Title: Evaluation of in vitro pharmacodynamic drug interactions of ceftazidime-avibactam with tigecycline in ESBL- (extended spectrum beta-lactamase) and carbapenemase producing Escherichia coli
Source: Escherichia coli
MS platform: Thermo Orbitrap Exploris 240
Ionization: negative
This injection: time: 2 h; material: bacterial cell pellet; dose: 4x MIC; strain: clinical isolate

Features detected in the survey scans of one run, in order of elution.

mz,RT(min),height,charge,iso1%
714.579,0.72,2.5e5,-,-
109.041,0.72,2.4e5,-,-
359.281,0.72,2.2e5,-,-
419.284,0.72,2.0e5,-,-
301.275,0.72,1.9e5,-,-
481.332,0.72,1.6e5,-,-
425.400,0.72,1.6e5,-,-
403.307,0.72,1.6e5,-,-
92.025,0.72,1.5e5,-,-
248.166,0.73,1.7e6,1,17
221.155,0.73,1.2e6,1,20
167.144,0.73,4.4e5,-,-
714.451,0.73,3.9e5,-,-
435.315,0.73,2.9e5,-,-
262.181,0.73,2.8e5,-,-
435.225,0.73,2.7e5,-,-
295.166,0.73,2.2e5,-,-
371.281,0.73,1.7e5,-,-
469.390,0.73,1.2e5,-,-
337.312,0.74,1.6e6,1,21
309.280,0.74,1.4e6,1,21
381.232,0.74,1.2e6,1,17
353.343,0.74,1.0e6,-,-
658.517,0.74,9.7e5,1,38
255.223,0.74,9.2e5,-,-
293.180,0.74,7.7e5,-,-
700.436,0.74,5.9e5,-,-
321.211,0.74,5.2e5,-,-
225.150,0.74,4.6e5,-,-
382.341,0.74,3.7e5,-,-
425.364,0.74,3.6e5,-,-
395.354,0.74,3.6e5,-,-
367.232,0.74,3.4e5,-,-
621.582,0.74,3.2e5,-,-
70.817,0.74,3.0e5,-,-
345.229,0.74,2.7e5,-,-
246.150,0.74,2.7e5,-,-
487.310,0.74,2.6e5,-,-
194.082,0.74,2.6e5,-,-
259.228,0.74,2.2e5,-,-
